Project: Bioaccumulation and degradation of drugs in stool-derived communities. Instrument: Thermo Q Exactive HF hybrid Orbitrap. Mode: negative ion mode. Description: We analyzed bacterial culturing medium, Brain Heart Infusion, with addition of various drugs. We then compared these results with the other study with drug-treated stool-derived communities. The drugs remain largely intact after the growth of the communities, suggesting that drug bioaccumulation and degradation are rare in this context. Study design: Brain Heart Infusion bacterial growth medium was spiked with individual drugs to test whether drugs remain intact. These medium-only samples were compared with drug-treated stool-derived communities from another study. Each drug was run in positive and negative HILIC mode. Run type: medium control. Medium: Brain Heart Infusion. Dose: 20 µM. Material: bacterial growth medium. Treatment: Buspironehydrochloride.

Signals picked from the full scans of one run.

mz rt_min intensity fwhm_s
667.841 2.31 1.6e5 2
144.045 2.31 1.4e5 3
118.930 2.31 1.2e6 3
291.099 2.31 9.8e5 2
425.205 2.31 5.4e5 3
431.230 2.31 5.2e5 3
409.184 2.31 5.1e5 3
370.815 2.31 3.9e5 4
214.919 2.31 3.3e5 2
333.122 2.31 3.1e5 2
300.135 2.31 1.8e5 3
375.060 2.31 1.8e5 2
384.154 2.31 1.5e5 4
245.093 2.31 1.4e5 3
253.144 2.31 1.3e5 2
464.805 2.32 1.3e6 3
261.124 2.32 1.2e6 3
363.179 2.32 9.8e5 3
247.112 2.32 8.1e5 3
548.767 2.32 7.6e5 3
381.972 2.32 6.6e5 2
298.010 2.32 5.4e5 2
465.933 2.32 4.5e5 2
632.729 2.32 4.3e5 3
549.895 2.32 3.3e5 2
372.812 2.32 2.2e5 4
153.032 2.32 2.1e5 3
345.086 2.32 1.9e5 2
282.156 2.32 1.8e5 3
439.220 2.32 1.6e5 3
202.892 2.32 1.3e5 4
456.774 2.32 1.2e5 4
299.138 2.33 9.7e5 2
200.067 2.33 4.5e5 3
170.057 2.33 3.0e5 3
634.727 2.33 2.2e5 2
131.084 2.33 2.2e5 3
176.092 2.33 1.9e5 3
716.690 2.33 1.9e5 3
633.856 2.33 1.7e5 2
279.084 2.33 1.4e5 2
718.689 2.33 1.3e5 2
197.066 2.34 7.6e5 5
243.062 2.34 5.8e5 3
429.218 2.34 3.9e5 4
224.115 2.34 3.1e5 2
454.777 2.34 2.2e5 3
468.148 2.34 2.1e5 3
211.082 2.34 1.7e5 3
538.738 2.34 1.7e5 3
294.154 2.34 1.3e5 3
318.158 2.34 1.1e6 2
130.113 2.34 6.8e5 2
332.165 2.34 4.5e5 3
364.163 2.34 3.3e5 2
196.947 2.34 2.1e5 5
141.066 2.34 1.2e5 3
311.102 2.35 9.5e5 3
310.151 2.35 7.4e5 3
130.061 2.35 3.2e5 3
395.063 2.35 1.4e5 3
498.203 2.35 1.2e5 3
293.151 2.36 6.1e5 4
333.178 2.36 5.9e5 2
287.173 2.36 5.2e5 2
146.938 2.36 4.2e5 11
237.099 2.36 3.2e5 2
165.022 2.36 1.4e5 3
344.219 2.36 1.3e6 5
357.215 2.36 5.4e5 3
210.125 2.36 4.8e5 2
185.045 2.36 3.9e5 3
228.137 2.36 2.2e5 3
561.280 2.36 1.8e5 2
260.071 2.36 1.6e5 3
389.194 2.36 1.6e5 3
265.989 2.37 1.3e6 2
113.024 2.37 1.1e6 3
360.131 2.37 6.7e5 2
229.083 2.37 6.1e5 3
210.088 2.37 5.9e5 2
448.231 2.37 4.7e5 2
348.160 2.37 4.7e5 4
491.194 2.37 4.4e5 2
362.176 2.37 3.2e5 3
334.178 2.37 3.0e5 2
274.023 2.37 2.8e5 2
424.122 2.37 2.2e5 2
279.099 2.37 2.1e5 2
218.103 2.37 1.9e5 3
94.980 2.37 1.9e5 2
136.909 2.37 1.8e5 3
477.284 2.37 1.8e5 3
421.222 2.37 1.7e5 2
359.979 2.37 1.7e5 4
136.076 2.37 1.6e5 2
263.117 2.37 1.6e5 2
123.056 2.37 1.5e5 2
415.257 2.37 1.5e5 4
232.119 2.37 1.5e5 2
